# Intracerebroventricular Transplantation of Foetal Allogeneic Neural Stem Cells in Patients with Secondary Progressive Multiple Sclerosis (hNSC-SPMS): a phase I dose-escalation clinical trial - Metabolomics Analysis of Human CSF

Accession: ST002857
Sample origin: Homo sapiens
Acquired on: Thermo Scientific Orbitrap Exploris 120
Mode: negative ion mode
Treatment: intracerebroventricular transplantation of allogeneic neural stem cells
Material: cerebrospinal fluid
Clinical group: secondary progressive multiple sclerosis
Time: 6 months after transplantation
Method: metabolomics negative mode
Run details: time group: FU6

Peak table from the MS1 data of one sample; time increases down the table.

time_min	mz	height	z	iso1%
0.62	264.9055	2.4e5	-	-
0.62	174.0409	2.4e5	-	-
0.62	128.0353	2.4e5	-	-
0.62	289.1154	2.0e5	-	-
0.62	147.9589	1.6e5	-	-
0.62	189.4947	1.4e5	-	-
0.62	206.0384	1.2e5	-	-
0.62	285.9110	4.4e5	-	-
0.62	97.9595	1.4e5	-	-
0.62	181.9001	1.4e5	-	-
0.62	201.0709	1.3e5	-	-
0.62	72.9931	1.3e5	-	-
0.62	632.2045	1.3e5	-	-
0.62	719.1495	1.2e5	-	-
0.63	92.9280	1.1e6	-	-
0.63	178.9051	6.4e5	-	-
0.63	171.0065	6.1e5	-	-
0.63	161.0456	5.5e5	-	-
0.63	333.0594	4.9e5	-	-
0.63	130.9986	4.8e5	-	-
0.63	88.9880	4.6e5	-	-
0.63	231.0987	4.4e5	-	-
0.63	179.9030	4.3e5	-	-
0.63	142.9729	4.1e5	-	-
0.63	838.0055	2.3e5	-	-
0.63	230.0670	2.2e5	-	-
0.63	217.0161	2.0e5	-	-
0.63	574.1086	1.7e5	-	-
0.63	275.1249	1.5e5	-	-
0.63	543.1590	1.4e5	-	-
0.63	274.1045	1.2e6	1	19
0.63	267.0722	6.7e5	-	-
0.63	75.0088	6.6e5	-	-
0.63	241.0119	4.8e5	-	-
0.63	209.0302	4.8e5	-	-
0.63	96.9698	4.4e5	-	-
0.63	498.0931	3.4e5	-	-
0.63	202.0722	2.9e5	-	-
0.63	283.9193	2.8e5	-	-
0.63	180.9006	2.6e5	-	-
0.63	355.0881	2.1e5	-	-
0.63	836.0087	2.1e5	-	-
0.63	646.1310	1.9e5	-	-
0.63	245.1144	1.7e5	-	-
0.63	197.0222	1.7e5	-	-
0.63	98.9668	1.4e5	-	-
0.63	266.9015	1.3e5	-	-
0.63	103.0039	1.2e5	-	-
0.64	105.0193	1.3e6	-	-
0.64	164.8379	1.3e6	-	-
0.64	197.8079	7.0e5	-	-
0.64	148.8638	4.9e5	-	-
0.64	195.8109	4.3e5	-	-
0.64	199.8050	3.5e5	-	-
0.64	195.9757	3.3e5	-	-
0.64	259.0130	3.0e5	-	-
0.64	87.9726	2.7e5	-	-
0.64	130.0227	2.2e5	-	-
0.64	425.0712	1.3e5	-	-
0.64	205.0353	1.1e6	-	-
0.64	147.0299	9.9e5	-	-
0.64	179.0560	7.9e5	-	-
0.64	140.9759	5.8e5	-	-
0.64	149.0456	5.8e5	-	-
0.64	193.0352	5.6e5	-	-
0.64	499.0894	5.3e5	1	28
0.64	481.6596	4.3e5	-	-
0.64	558.1674	4.2e5	1	27
0.64	248.0235	3.3e5	-	-
0.64	117.0194	2.2e5	-	-
0.64	89.9697	1.9e5	-	-
0.64	132.0303	1.9e5	-	-
0.64	695.3325	1.8e5	-	-
0.64	204.0335	1.7e5	-	-
0.64	344.0754	1.5e5	-	-
0.64	396.1148	1.5e5	-	-
0.64	226.9965	1.3e5	-	-
0.64	82.9719	1.1e5	-	-
0.65	168.8320	1.5e6	-	-
0.65	170.8334	8.5e5	-	-
0.65	571.1116	5.4e5	1	49
0.65	70.9461	4.9e5	-	-
0.65	72.9431	3.5e5	-	-
0.65	296.0380	3.3e5	-	-
0.65	645.1303	3.3e5	-	-
0.65	120.0316	3.1e5	-	-
0.65	80.9749	2.5e5	-	-
0.65	193.9789	2.4e5	-	-
0.65	307.1148	2.4e5	-	-
0.65	170.8295	2.3e5	-	-
0.65	170.8836	2.1e5	-	-
0.65	169.8316	1.9e5	-	-
0.65	119.0350	1.7e5	-	-
0.65	290.0882	1.6e5	-	-
0.65	71.0138	1.3e5	-	-
0.65	497.0928	8.6e5	-	-
0.65	273.0102	7.1e5	-	-
0.65	168.8362	5.1e5	-	-
0.65	228.9526	4.5e5	-	-
0.65	172.8301	3.4e5	-	-
0.65	647.1279	2.8e5	-	-
0.65	160.8421	2.3e5	-	-
0.65	154.9337	1.5e6	-	-
0.65	182.9472	9.7e5	-	-
0.65	184.9443	6.3e5	-	-
0.65	230.9497	3.1e5	-	-
0.65	365.2463	2.3e5	-	-
0.66	115.0037	1.0e6	-	-
0.66	791.4645	8.5e5	-	-
0.66	592.5661	1.5e6	1	53
0.66	707.4848	1.5e6	-	-
0.66	738.4614	1.4e6	-	-
0.66	588.5720	1.3e6	-	-
0.66	734.4673	1.3e6	-	-
0.66	708.4835	1.2e6	-	-
0.66	789.4672	1.1e6	-	-
0.66	390.7092	9.3e5	-	-
0.66	850.3845	7.8e5	-	-
0.66	740.4583	6.5e5	-	-
0.66	710.4804	5.4e5	-	-
0.66	450.6652	4.3e5	-	-
0.66	614.5554	3.8e5	-	-
0.66	510.6202	3.1e5	-	-
0.67	800.4137	1.5e6	-	-
0.67	651.5233	1.5e6	1	46
0.67	646.5309	1.4e6	-	-
0.67	566.5822	1.4e6	-	-
0.67	736.4642	1.4e6	-	-
0.67	737.4629	1.4e6	-	-
0.67	282.7779	1.2e6	-	-
0.67	706.4862	1.1e6	-	-
0.67	823.4020	1.1e6	-	-
0.67	808.3996	1.0e6	-	-
0.67	332.7508	9.5e5	-	-
0.67	682.4995	8.9e5	-	-
0.67	912.3371	8.2e5	-	-
0.67	856.3757	7.8e5	-	-
0.67	822.4038	7.8e5	-	-
0.67	826.3973	7.2e5	-	-
0.67	460.6481	7.0e5	-	-
0.67	156.8778	6.7e5	-	-
0.67	587.5734	6.2e5	-	-
0.67	914.3334	5.3e5	-	-
0.67	788.4314	5.2e5	-	-
0.67	763.4469	4.9e5	-	-
0.67	192.9885	4.3e5	-	-
0.67	672.5142	2.9e5	-	-
0.67	286.7720	1.5e6	-	-
0.67	108.9020	8.3e5	-	-
0.67	458.6508	7.1e5	-	-
0.67	344.7305	6.9e5	-	-
0.67	574.5681	6.7e5	-	-
0.67	260.9791	6.2e5	-	-
0.67	436.8522	5.3e5	-	-
0.67	110.8990	5.0e5	-	-
0.67	262.9761	4.3e5	-	-
0.68	236.8838	1.4e6	-	-
0.68	220.8711	8.6e5	-	-
0.68	176.9281	8.1e5	-	-
0.68	185.9940	7.2e5	-	-
0.68	205.0175	6.9e5	-	-
0.68	124.9914	6.1e5	-	-
0.68	228.9861	6.0e5	-	-
0.68	146.0652	2.1e5	-	-
0.68	253.0306	1.5e6	-	-
0.68	219.0455	1.4e6	-	-
0.68	200.9727	1.2e6	-	-
0.68	213.0172	1.0e6	-	-
0.68	128.0353	8.3e5	-	-
0.68	275.0539	7.0e5	-	-
0.69	349.0493	1.5e6	-	-
0.69	430.9691	1.4e6	-	-
0.69	267.0462	1.4e6	-	-
0.69	608.9912	1.2e6	-	-
0.69	187.0379	1.2e6	-	-
0.69	112.9857	1.0e6	-	-
0.69	431.0524	9.9e5	-	-
0.69	594.9753	9.4e5	-	-
0.69	267.0726	8.0e5	-	-
0.69	309.0681	6.6e5	-	-
0.69	177.0405	6.4e5	-	-
0.69	74.9619	5.8e5	-	-
0.69	404.9713	5.4e5	-	-
0.69	189.0349	5.2e5	-	-
0.69	200.0541	4.7e5	-	-
0.69	73.0295	4.6e5	-	-
0.69	322.9682	4.1e5	-	-
0.69	485.0240	3.0e5	-	-
0.69	634.9484	2.9e5	-	-
0.69	552.9464	2.4e5	-	-
0.69	222.0618	2.2e5	-	-
0.69	537.0167	1.4e6	-	-
0.69	88.0404	1.4e6	-	-
0.69	212.0653	1.3e6	-	-
0.69	130.0622	8.8e5	-	-
0.69	550.9491	8.6e5	-	-
0.69	619.0198	8.1e5	-	-
0.69	632.9522	7.1e5	-	-
0.69	403.0834	6.5e5	-	-
0.69	325.1253	6.0e5	-	-
0.69	358.9952	5.7e5	-	-
0.69	391.0711	5.1e5	-	-
0.69	317.0232	4.4e5	-	-
0.69	320.9972	4.4e5	-	-
0.69	440.9981	4.3e5	-	-
0.69	388.9585	4.0e5	-	-
0.69	276.9917	3.9e5	-	-
0.69	357.0155	3.3e5	-	-
0.69	567.0062	3.3e5	-	-
0.69	567.0273	3.0e5	-	-
0.69	306.9556	2.9e5	-	-
0.69	133.0506	2.8e5	-	-
0.69	170.0434	2.3e5	-	-
0.69	121.0506	8.9e5	-	-
0.69	154.0622	8.6e5	-	-
0.69	821.0025	4.2e5	-	-
0.69	413.0530	3.8e5	-	-
0.69	331.0499	3.2e5	-	-
0.69	495.0561	2.7e5	-	-
0.69	546.9622	2.3e5	-	-
0.69	635.0151	1.8e5	-	-
0.70	201.0350	1.5e6	-	-
0.70	197.0317	1.1e6	-	-
0.70	249.0469	3.9e5	-	-
0.70	256.0594	3.1e5	-	-
0.70	464.9593	2.1e5	-	-
0.70	151.0262	1.3e6	-	-
0.70	131.0714	1.3e6	-	-
0.70	85.0295	1.2e6	-	-
0.70	197.0431	9.9e5	-	-
0.70	165.0768	9.7e5	-	-
0.70	296.1351	8.9e5	-	-
0.70	245.0642	7.6e5	-	-
0.70	184.0592	6.3e5	-	-
0.70	219.0146	6.1e5	-	-
0.70	233.0778	5.2e5	-	-
0.70	245.0779	5.1e5	-	-
0.70	295.1035	4.1e5	-	-
0.70	211.0214	3.7e5	-	-
0.70	385.0469	3.5e5	-	-
0.70	183.0275	2.8e5	-	-
0.70	74.0248	2.7e5	-	-
0.70	605.0046	2.2e5	-	-
0.71	145.0143	1.3e6	-	-
0.71	353.0726	1.0e6	-	-
0.71	241.0121	9.9e5	-	-
0.71	255.0123	9.8e5	-	-
0.71	337.0154	7.8e5	-	-
0.71	310.1508	7.2e5	-	-
0.71	362.0810	6.6e5	-	-
0.71	83.0139	6.5e5	-	-
0.71	376.0964	6.1e5	-	-
0.71	230.0468	4.3e5	-	-
0.71	157.0871	3.4e5	-	-
0.71	452.9957	2.5e5	-	-
0.71	221.0667	1.7e5	-	-
0.71	153.0170	1.1e6	-	-
0.71	246.0748	4.4e5	-	-
0.71	128.0046	4.2e5	-	-
0.71	682.9741	4.1e5	-	-
0.71	525.0167	3.5e5	-	-
0.71	572.9756	3.3e5	-	-
0.71	508.9384	3.3e5	-	-
0.71	590.9885	2.6e5	-	-
0.71	654.9789	2.4e5	-	-
0.71	740.9791	2.4e5	-	-
0.71	628.9654	2.3e5	-	-
0.71	217.0369	2.2e5	-	-
0.71	830.9483	2.1e5	-	-
0.71	553.0121	2.0e5	-	-
0.72	248.9968	1.3e6	-	-
0.72	164.0717	1.3e6	-	-
0.72	478.9749	1.2e6	1	16
0.72	560.9779	1.1e6	-	-
0.72	143.0212	9.1e5	-	-
0.72	495.0062	8.8e5	-	-
0.72	428.0221	8.5e5	1	26
0.72	600.9710	6.2e5	-	-
0.72	642.9812	5.8e5	-	-
0.72	370.9924	5.2e5	-	-
0.72	408.9693	5.2e5	-	-
0.72	490.9725	5.1e5	-	-
0.72	221.0019	4.5e5	-	-
0.72	772.9064	3.2e5	-	-
0.72	398.9877	3.0e5	-	-
0.72	382.9561	2.4e5	-	-
0.72	342.9977	2.0e5	-	-
0.72	494.9488	2.0e5	-	-
0.72	260.9944	1.8e5	-	-
0.72	426.9353	1.7e5	-	-
0.72	764.9761	1.7e5	-	-
0.72	720.9504	1.2e6	-	-
0.72	314.9687	1.1e6	-	-
0.72	436.9642	8.8e5	-	-
0.72	467.0112	6.3e5	-	-
0.72	584.9393	5.8e5	-	-
0.72	288.9894	3.5e5	-	-
0.72	590.9418	2.9e5	-	-
0.72	316.9844	2.8e5	-	-
0.72	712.9837	2.6e5	-	-
0.72	549.0146	2.6e5	-	-
0.72	88.9776	2.1e5	-	-
0.72	754.9948	1.5e5	-	-
0.73	354.9611	1.0e6	-	-
0.73	518.9674	1.0e6	-	-
0.73	507.9269	4.7e5	-	-
0.73	326.9663	4.4e5	-	-
0.73	558.9612	4.3e5	-	-
0.73	850.8760	3.8e5	-	-
0.73	624.9317	3.8e5	-	-
0.73	544.9634	3.5e5	-	-
0.73	124.0016	3.4e5	-	-
0.73	502.9361	3.4e5	-	-
0.73	706.9354	3.2e5	-	-
0.73	658.9760	2.6e5	-	-
0.73	138.9991	2.5e5	-	-
0.73	338.9298	2.1e5	-	-
0.73	556.9442	1.5e6	-	-
0.73	232.9655	1.5e6	-	-
0.73	536.9479	8.4e5	-	-
0.73	495.9464	3.9e5	-	-
0.73	244.9631	3.8e5	-	-
0.73	768.8728	3.8e5	1	78
0.73	777.8974	2.9e5	-	-
0.73	304.9399	2.9e5	-	-
0.73	611.4372	2.7e5	-	-
0.73	572.9181	2.5e5	-	-
0.73	476.9573	2.4e5	-	-
0.73	778.9344	2.2e5	-	-
0.73	630.9808	2.2e5	-	-
0.73	548.9778	2.0e5	-	-
0.73	386.0115	1.5e5	-	-
0.74	638.9473	1.5e6	-	-
0.74	744.9116	8.4e5	-	-
0.74	182.0128	6.4e5	-	-
0.74	100.0098	4.8e5	-	-
0.74	596.9367	3.4e5	-	-
0.74	788.9375	3.2e5	-	-
0.74	220.9446	2.6e5	-	-
0.74	608.9004	2.3e5	-	-
0.74	870.9402	2.3e5	-	-
0.74	597.9172	2.0e5	-	-
0.74	248.9854	1.9e5	-	-
0.74	784.9041	1.5e5	-	-
0.74	85.0295	4.8e5	-	-
0.74	765.9170	4.2e5	-	-
0.74	487.9307	3.9e5	-	-
0.74	615.9083	3.4e5	-	-
0.74	654.8931	3.3e5	-	-
0.74	562.9260	3.2e5	-	-
0.74	509.9438	2.9e5	-	-
0.74	542.9286	2.8e5	-	-
0.74	812.8984	2.5e5	-	-
0.74	604.8667	2.4e5	-	-
0.74	729.8868	2.1e5	-	-
0.74	553.9467	2.0e5	-	-
0.74	505.4727	1.9e5	-	-
0.74	400.9821	1.6e5	-	-
0.74	792.8334	1.5e5	-	-
0.74	304.0084	1.4e5	-	-
0.74	434.9486	1.5e6	-	-
0.74	474.9411	9.3e5	-	-
0.74	569.9340	7.5e5	-	-
0.74	426.9613	6.7e5	-	-
0.74	642.9120	5.4e5	-	-
0.74	466.9539	4.7e5	-	-
0.74	162.9601	4.7e5	-	-
0.74	656.9107	3.7e5	-	-
0.74	654.9212	3.1e5	-	-
0.74	627.9345	2.8e5	-	-
0.74	529.9400	2.7e5	-	-
0.74	720.8934	2.5e5	-	-
0.74	760.8852	2.5e5	-	-
0.74	590.4318	2.3e5	-	-
0.74	842.8886	2.2e5	-	-
0.74	606.9287	2.1e5	-	-
0.74	908.8598	2.0e5	-	-
0.74	534.9413	1.9e5	-	-
0.75	662.9086	7.9e5	-	-
0.75	580.9055	5.5e5	-	-
0.75	548.9569	5.2e5	-	-
0.75	683.9137	5.1e5	-	-
0.75	278.9865	3.0e5	-	-
0.75	736.9245	2.5e5	-	-
0.75	475.9502	2.3e5	-	-
0.75	544.9349	2.3e5	-	-
0.75	574.9085	2.2e5	-	-
0.75	725.4164	2.1e5	-	-
0.75	626.9667	1.5e5	-	-
0.75	540.9130	7.3e5	1	26
0.75	100.9856	7.3e5	-	-
0.75	728.8805	7.2e5	-	-
0.75	548.9288	4.6e5	-	-
0.75	384.9508	4.0e5	-	-
0.75	614.9291	3.8e5	-	-
0.75	634.8967	3.6e5	-	-
0.75	664.9255	3.2e5	-	-
0.75	851.8838	2.8e5	-	-
0.75	730.8956	2.5e5	-	-
0.75	676.9057	2.1e5	-	-
